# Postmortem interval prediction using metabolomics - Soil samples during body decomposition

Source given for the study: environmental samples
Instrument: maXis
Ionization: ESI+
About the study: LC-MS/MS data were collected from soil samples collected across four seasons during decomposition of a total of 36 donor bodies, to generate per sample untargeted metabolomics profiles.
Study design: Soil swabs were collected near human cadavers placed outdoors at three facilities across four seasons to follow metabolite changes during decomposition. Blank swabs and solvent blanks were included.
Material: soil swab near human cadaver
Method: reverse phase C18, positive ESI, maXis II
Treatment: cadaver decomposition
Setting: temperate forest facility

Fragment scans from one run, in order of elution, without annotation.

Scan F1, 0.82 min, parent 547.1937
[187.064 19 | 233.078 184 | 234.046 20 | 234.093 18 | 297.124 11 | 319.233 11 | 335.922 14 | 336.827 18 | 336.986 17 | 337.104 999 | 338.029 15 | 338.064 17 | 338.106 206 | 339.016 11 | 339.115 37 | 342.754 13 | 365.132 34 | 385.094 11 | 412.875 15 | 505.287 22 | 526.170 14]

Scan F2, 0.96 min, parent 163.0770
[92.902 100 | 105.033 999 | 145.012 111]

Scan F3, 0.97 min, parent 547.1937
[157.077 16 | 177.008 32 | 203.954 21 | 233.079 170 | 234.017 22 | 235.132 21 | 261.083 18 | 261.110 15 | 324.364 23 | 337.026 54 | 337.107 999 | 338.100 149 | 338.115 143 | 338.180 11 | 339.093 35 | 365.135 24 | 399.072 16 | 466.203 13 | 487.944 13 | 493.076 25 | 541.830 13]

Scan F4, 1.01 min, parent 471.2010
[157.084 121 | 177.113 141 | 233.047 206 | 233.082 99 | 234.079 209 | 259.096 82 | 261.016 133 | 261.061 129 | 261.114 999 | 262.075 85 | 262.115 291 | 289.070 107 | 299.925 109 | 303.191 133 | 329.043 78 | 337.028 218 | 337.101 982 | 338.041 92 | 338.075 104 | 338.126 223 | 346.999 116 | 360.084 80]

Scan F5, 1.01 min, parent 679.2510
[163.075 15 | 202.826 16 | 210.092 16 | 264.875 13 | 313.117 13 | 337.042 30 | 337.100 414 | 338.112 77 | 339.107 22 | 339.202 14 | 346.963 15 | 365.135 999 | 366.140 189 | 367.093 22 | 367.146 30 | 384.136 14 | 483.207 15 | 533.279 17 | 548.264 13 | 597.936 14 | 637.286 15 | 657.136 14]

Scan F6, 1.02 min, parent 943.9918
[220.116 30 | 296.720 87 | 297.799 47 | 327.182 86 | 350.324 70 | 393.028 30 | 437.027 44 | 441.985 84 | 480.486 72 | 502.817 42 | 566.925 41 | 592.964 41 | 603.073 52 | 629.992 70 | 733.134 50 | 902.614 52 | 931.160 33 | 931.384 20 | 943.998 999]

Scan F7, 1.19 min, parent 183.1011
[105.028 44 | 117.956 48 | 119.076 75 | 141.936 64 | 141.962 119 | 159.968 185 | 165.116 61 | 177.974 58 | 183.103 999]

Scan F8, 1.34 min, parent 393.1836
[149.019 139 | 171.175 42 | 183.093 360 | 197.008 78 | 217.076 163 | 233.025 52 | 233.080 999 | 233.910 122 | 234.076 127 | 237.011 45 | 245.092 75 | 261.076 71 | 262.029 113 | 263.051 130 | 331.216 75 | 360.287 217 | 362.999 92 | 370.187 106 | 377.321 99 | 391.000 167 | 391.174 87 | 391.299 132]

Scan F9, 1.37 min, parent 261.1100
[111.044 16 | 143.103 46 | 155.099 16 | 175.062 30 | 203.006 49 | 205.124 53 | 219.139 42 | 227.095 42 | 237.079 36 | 237.104 24 | 244.121 38 | 261.113 999]

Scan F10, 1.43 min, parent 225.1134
[198.914 999]

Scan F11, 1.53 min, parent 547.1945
[210.931 12 | 211.030 23 | 229.013 15 | 233.079 136 | 234.024 15 | 234.075 18 | 279.185 17 | 280.858 20 | 300.991 12 | 302.068 16 | 303.201 18 | 317.070 17 | 337.020 34 | 337.105 999 | 338.040 29 | 338.100 196 | 381.128 20 | 389.100 12 | 407.051 41 | 408.051 12 | 409.046 14 | 511.155 18]

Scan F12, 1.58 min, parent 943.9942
[150.958 122 | 163.075 81 | 246.910 92 | 311.675 35 | 362.422 74 | 391.035 61 | 424.969 68 | 433.941 94 | 480.992 74 | 482.848 72 | 500.594 35 | 530.988 87 | 629.758 83 | 645.917 52 | 677.907 46 | 708.966 50 | 740.909 68 | 758.111 46 | 769.985 78 | 776.212 70 | 902.019 89 | 943.987 999]

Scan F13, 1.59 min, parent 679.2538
[151.032 13 | 164.087 12 | 181.061 14 | 216.032 15 | 243.104 11 | 261.125 19 | 294.092 16 | 308.859 13 | 337.105 539 | 338.048 19 | 338.098 94 | 363.131 13 | 365.138 999 | 365.669 15 | 365.735 12 | 366.139 203 | 367.126 54 | 383.096 11 | 389.080 13 | 395.098 11 | 425.009 15 | 427.002 14]

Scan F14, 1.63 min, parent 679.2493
[181.086 14 | 223.100 17 | 243.092 17 | 297.046 18 | 304.947 14 | 307.919 16 | 333.129 18 | 336.985 16 | 337.107 504 | 338.068 16 | 338.115 129 | 339.110 23 | 352.663 18 | 365.012 20 | 365.059 68 | 365.135 999 | 365.343 25 | 366.140 291 | 367.124 22 | 367.149 26 | 389.168 21 | 532.808 17]

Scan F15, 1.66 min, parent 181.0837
[97.966 39 | 99.044 54 | 123.043 53 | 139.065 26 | 141.949 45 | 159.972 71 | 177.972 40 | 181.083 999]

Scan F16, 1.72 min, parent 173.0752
[111.072 231 | 111.091 52 | 120.978 163 | 137.058 697 | 143.996 127 | 155.119 119 | 161.998 171 | 173.076 999]

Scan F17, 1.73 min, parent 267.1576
[109.104 999 | 111.114 550 | 163.140 507 | 175.097 940 | 177.058 897 | 203.005 622 | 205.006 420 | 212.808 261 | 215.021 753 | 217.034 840 | 221.050 738 | 225.113 521 | 231.191 507 | 237.032 868 | 250.147 695 | 251.131 261 | 259.125 680]

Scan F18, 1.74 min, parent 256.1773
[105.034 179 | 163.076 350 | 164.081 135 | 167.118 171 | 169.062 194 | 211.038 98 | 219.078 70 | 220.196 129 | 235.045 116 | 239.147 999 | 240.144 104]

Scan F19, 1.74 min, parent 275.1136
[107.082 140 | 109.104 175 | 124.072 160 | 211.152 128 | 215.013 186 | 217.119 149 | 228.027 114 | 241.094 131 | 273.026 146 | 275.113 999]

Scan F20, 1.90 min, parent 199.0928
[93.063 121 | 95.101 46 | 105.017 200 | 125.053 134 | 165.076 139 | 183.102 208 | 199.095 999]

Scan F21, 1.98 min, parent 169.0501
[109.029 56 | 109.063 33 | 111.049 38 | 123.899 14 | 141.052 77 | 151.083 36 | 169.052 999]

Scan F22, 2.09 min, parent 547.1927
[114.968 20 | 131.979 22 | 201.017 29 | 233.075 112 | 234.090 63 | 235.052 22 | 242.982 22 | 245.054 21 | 283.110 25 | 302.913 26 | 303.087 28 | 303.112 28 | 324.359 21 | 337.000 51 | 337.104 999 | 338.068 69 | 338.108 174 | 339.105 44 | 365.143 21 | 397.002 26 | 431.953 25 | 513.120 24]

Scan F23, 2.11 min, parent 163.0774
[105.033 379 | 106.038 127 | 114.099 34 | 132.127 34 | 163.076 999]

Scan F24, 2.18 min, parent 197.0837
[97.026 305 | 105.035 622 | 109.070 371 | 123.071 120 | 125.059 478 | 127.105 305 | 135.080 329 | 151.039 999 | 152.027 341 | 153.098 371 | 178.086 197 | 179.065 550 | 180.068 245 | 181.094 706 | 190.924 305]

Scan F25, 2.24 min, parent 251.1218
[110.093 100 | 125.061 149 | 140.048 119 | 165.087 178 | 183.059 124 | 188.062 170 | 190.112 70 | 197.124 157 | 213.988 143 | 214.996 132 | 215.135 119 | 217.186 49 | 231.068 184 | 231.257 59 | 251.123 999]

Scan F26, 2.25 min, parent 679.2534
[133.105 11 | 185.079 14 | 253.087 14 | 265.045 15 | 296.002 12 | 325.027 14 | 336.984 11 | 337.041 47 | 337.105 392 | 338.115 86 | 339.099 15 | 363.208 12 | 364.909 13 | 365.020 22 | 365.135 999 | 366.063 28 | 366.135 191 | 367.139 20 | 395.165 18 | 441.177 13 | 451.107 14 | 469.113 12]

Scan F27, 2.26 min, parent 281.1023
[93.069 558 | 95.049 417 | 97.108 676 | 105.038 519 | 153.121 440 | 163.151 558 | 165.036 503 | 185.080 999 | 188.007 417 | 195.068 472 | 207.174 566 | 211.040 645 | 219.019 645 | 221.086 480 | 231.064 433 | 251.105 574 | 263.086 527 | 264.100 535 | 265.252 731 | 265.988 448 | 268.067 810 | 273.022 558]

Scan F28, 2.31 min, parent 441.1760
[161.114 182 | 167.064 175 | 196.992 186 | 209.073 216 | 217.068 160 | 223.090 266 | 233.032 171 | 233.048 201 | 233.082 881 | 234.081 190 | 236.090 182 | 237.111 182 | 239.123 194 | 253.025 167 | 253.992 254 | 281.134 167 | 283.020 216 | 289.064 235 | 309.063 281 | 367.100 163 | 439.204 254 | 441.180 999]

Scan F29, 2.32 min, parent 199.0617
[123.049 99 | 140.045 797 | 153.095 112 | 155.052 215 | 155.073 413 | 157.068 126 | 163.067 152 | 170.927 60 | 173.088 185 | 176.011 50 | 181.054 119 | 181.093 162 | 183.118 185 | 199.063 999]

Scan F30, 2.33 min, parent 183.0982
[95.087 108 | 97.960 77 | 125.066 110 | 131.965 96 | 135.084 67 | 135.823 36 | 141.930 75 | 155.053 86 | 159.968 115 | 162.000 60 | 177.967 86 | 183.096 999]

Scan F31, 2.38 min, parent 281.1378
[121.095 339 | 157.010 416 | 163.146 371 | 171.140 346 | 177.098 390 | 185.079 602 | 188.986 326 | 194.116 333 | 195.062 352 | 204.053 378 | 205.127 390 | 219.106 448 | 234.072 333 | 244.142 365 | 245.237 326 | 247.247 525 | 262.145 397 | 263.071 454 | 265.122 999 | 265.257 358 | 279.087 954 | 279.134 378]

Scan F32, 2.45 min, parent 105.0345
[105.002 225 | 105.034 999 | 105.069 165]

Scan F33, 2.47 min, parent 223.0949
[93.066 146 | 99.039 69 | 114.986 134 | 119.085 118 | 121.106 124 | 167.065 150 | 181.083 115 | 183.084 109 | 189.122 93 | 194.113 99 | 207.057 97 | 207.104 134 | 207.134 36 | 217.124 122 | 221.010 126 | 223.095 999]

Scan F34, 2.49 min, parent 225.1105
[93.070 194 | 105.034 185 | 119.084 215 | 125.051 77 | 137.078 271 | 149.096 159 | 163.075 168 | 165.127 336 | 166.105 280 | 167.070 125 | 179.115 159 | 179.144 478 | 181.037 241 | 181.087 190 | 189.119 202 | 197.002 293 | 207.072 194 | 207.095 301 | 225.114 999]

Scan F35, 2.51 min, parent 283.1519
[93.063 31 | 95.046 23 | 105.035 28 | 137.090 36 | 159.112 25 | 163.146 34 | 180.105 26 | 185.164 37 | 199.173 26 | 205.170 30 | 218.086 22 | 221.108 25 | 223.096 25 | 243.231 24 | 247.210 29 | 249.986 39 | 259.912 24 | 264.103 24 | 265.145 156 | 265.238 86 | 281.137 105 | 283.152 999]

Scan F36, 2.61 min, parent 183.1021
[95.051 506 | 108.090 279 | 123.047 973 | 125.100 76 | 140.045 322 | 147.084 141 | 151.065 195 | 155.074 999 | 156.052 137 | 159.965 156 | 160.980 177 | 165.094 239 | 170.061 170 | 177.976 232]

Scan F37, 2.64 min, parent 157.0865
[83.085 999 | 91.055 60 | 111.081 560 | 122.070 82 | 129.077 105 | 129.093 261 | 130.920 75 | 139.078 91 | 157.088 566]

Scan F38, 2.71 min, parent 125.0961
[84.961 48 | 107.078 128 | 107.089 160 | 125.098 999]

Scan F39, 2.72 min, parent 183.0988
[93.072 237 | 97.967 247 | 113.004 201 | 123.082 211 | 136.120 257 | 156.078 294 | 156.135 309 | 159.972 232 | 165.131 422 | 177.980 206 | 183.097 999]

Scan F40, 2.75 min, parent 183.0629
[118.910 60 | 123.082 262 | 139.074 243 | 141.959 186 | 155.105 161 | 159.958 208 | 160.975 151 | 164.116 164 | 165.096 195 | 167.105 208 | 178.871 136 | 183.061 999]

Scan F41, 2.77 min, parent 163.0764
[105.031 999 | 130.045 190 | 140.988 203 | 155.044 186]

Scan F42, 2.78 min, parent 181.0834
[95.060 198 | 107.089 213 | 108.083 441 | 135.082 258 | 136.077 190 | 138.023 251 | 153.091 167 | 159.966 388 | 160.164 53 | 162.095 194 | 164.071 186 | 181.082 999]

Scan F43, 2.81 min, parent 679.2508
[219.038 11 | 285.058 19 | 335.145 14 | 337.019 20 | 337.103 579 | 338.107 107 | 339.111 18 | 351.144 12 | 363.137 20 | 365.039 39 | 365.135 999 | 366.137 188 | 367.149 56 | 367.207 16 | 381.198 12 | 479.144 11 | 505.120 11]

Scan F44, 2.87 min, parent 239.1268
[105.037 660 | 109.035 176 | 117.093 330 | 153.091 207 | 159.855 48 | 162.058 189 | 163.023 167 | 163.075 999 | 164.079 145 | 179.111 136 | 181.075 238 | 183.103 268 | 188.078 268 | 192.116 163 | 193.091 132 | 195.136 220 | 203.054 167 | 220.078 229 | 221.000 128]

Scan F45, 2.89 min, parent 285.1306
[135.112 98 | 141.084 133 | 144.146 107 | 153.132 104 | 168.111 129 | 173.091 147 | 181.046 113 | 181.128 104 | 181.181 109 | 207.130 111 | 211.099 111 | 215.112 98 | 219.113 134 | 226.067 102 | 252.955 107 | 259.082 98 | 261.070 114 | 261.096 104 | 267.146 104 | 278.107 105 | 283.127 151 | 285.130 999]

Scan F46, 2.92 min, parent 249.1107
[161.034 63 | 162.937 117 | 167.071 76 | 169.087 142 | 171.112 107 | 191.092 112 | 198.072 114 | 201.967 31 | 203.075 83 | 204.086 80 | 205.045 70 | 215.017 56 | 226.991 90 | 233.080 105 | 238.101 73 | 245.109 73 | 249.108 999]

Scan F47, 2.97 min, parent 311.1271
[97.026 108 | 137.095 125 | 138.060 110 | 151.038 117 | 159.120 156 | 167.103 134 | 177.070 128 | 189.109 205 | 191.063 147 | 215.044 138 | 225.089 984 | 226.100 260 | 251.103 999 | 261.063 130 | 263.080 132 | 283.069 123 | 293.054 197 | 293.117 314 | 293.186 121 | 309.087 182 | 309.122 180 | 309.162 361]

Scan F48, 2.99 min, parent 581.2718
[155.078 38 | 184.099 36 | 261.039 42 | 265.136 109 | 267.069 39 | 267.156 999 | 268.158 145 | 269.123 43 | 285.116 74 | 285.141 96 | 287.051 36 | 299.059 53 | 301.155 36 | 317.074 95 | 319.107 52 | 321.130 51 | 337.064 85 | 337.101 230 | 365.136 102 | 578.132 52 | 578.230 187 | 579.219 175]

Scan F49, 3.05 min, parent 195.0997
[134.870 54 | 150.090 534 | 168.109 168 | 177.127 123 | 181.008 84 | 195.100 999]

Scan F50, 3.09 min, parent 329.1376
[125.063 226 | 125.095 206 | 129.068 232 | 145.054 269 | 149.060 999 | 161.094 236 | 167.058 209 | 211.071 345 | 225.118 206 | 229.114 219 | 231.090 266 | 241.055 212 | 241.090 309 | 253.143 226 | 263.078 226 | 267.085 431 | 276.115 222 | 285.113 269 | 291.111 189 | 292.090 252 | 309.105 209 | 311.129 365]

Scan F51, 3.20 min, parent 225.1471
[100.046 150 | 108.063 163 | 121.061 137 | 123.123 88 | 127.115 150 | 139.094 124 | 139.111 124 | 150.031 210 | 159.960 67 | 167.096 75 | 178.080 158 | 180.110 104 | 191.097 207 | 191.133 114 | 207.138 106 | 209.127 96 | 209.149 344 | 225.145 999]

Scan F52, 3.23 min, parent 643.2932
[107.050 217 | 111.083 190 | 164.072 232 | 211.072 999 | 236.092 187 | 269.116 223 | 279.151 256 | 293.113 422 | 297.113 241 | 297.146 380 | 298.157 303 | 299.119 187 | 311.091 378 | 311.133 939 | 312.128 449 | 329.081 187 | 329.141 791 | 330.138 336 | 332.142 187 | 365.111 262 | 453.236 244 | 641.218 190]

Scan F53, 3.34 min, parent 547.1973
[181.053 12 | 225.051 10 | 233.020 22 | 233.078 181 | 234.083 25 | 261.211 10 | 307.127 10 | 335.143 14 | 335.180 17 | 337.105 999 | 338.017 12 | 338.103 214 | 339.112 21 | 339.178 10]

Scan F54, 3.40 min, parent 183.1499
[91.058 73 | 105.037 200 | 106.036 477 | 111.084 239 | 123.078 297 | 156.101 114 | 156.136 999 | 159.947 142 | 161.100 294 | 165.078 183 | 165.095 315 | 165.141 180 | 167.113 131]

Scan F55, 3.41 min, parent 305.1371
[95.089 74 | 137.061 48 | 183.093 17 | 198.067 46 | 201.777 22 | 203.063 54 | 219.024 32 | 243.168 34 | 245.146 46 | 245.174 38 | 247.084 33 | 269.216 46 | 270.099 23 | 283.049 40 | 285.047 14 | 285.140 43 | 288.912 31 | 303.124 89 | 303.147 57 | 303.174 39 | 305.135 999]

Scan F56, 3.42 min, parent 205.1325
[95.085 71 | 105.034 161 | 131.029 64 | 159.059 61 | 178.105 93 | 178.131 81 | 181.124 56 | 192.046 45 | 197.035 53 | 205.130 999]

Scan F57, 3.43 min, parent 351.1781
[75.047 278 | 95.088 263 | 99.077 263 | 105.040 333 | 107.082 248 | 169.090 273 | 181.019 298 | 189.049 313 | 191.115 244 | 227.147 353 | 235.070 273 | 235.175 263 | 261.019 313 | 286.196 318 | 293.129 258 | 307.082 392 | 321.205 254 | 333.210 437 | 335.178 254 | 349.069 368 | 349.125 999 | 349.187 775]

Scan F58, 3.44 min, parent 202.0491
[85.026 790 | 113.096 581 | 155.112 999 | 183.097 685 | 183.138 581 | 185.109 755 | 189.022 395]

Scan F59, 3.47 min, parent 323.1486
[104.996 41 | 137.091 48 | 141.098 49 | 164.041 43 | 165.094 48 | 176.104 52 | 179.015 33 | 181.151 52 | 188.039 48 | 205.031 42 | 223.128 44 | 225.127 47 | 229.114 41 | 251.047 36 | 261.161 46 | 282.149 36 | 303.210 48 | 305.180 36 | 306.217 58 | 307.181 36 | 321.167 130 | 323.152 999]

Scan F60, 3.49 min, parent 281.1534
[107.050 544 | 107.097 311 | 117.071 282 | 133.066 346 | 158.074 287 | 161.100 302 | 166.138 277 | 173.094 282 | 181.015 331 | 182.115 366 | 187.108 796 | 207.017 321 | 207.055 321 | 221.155 336 | 241.071 559 | 247.134 504 | 259.087 371 | 263.235 287 | 265.110 306 | 265.138 361 | 279.125 425 | 279.160 999]
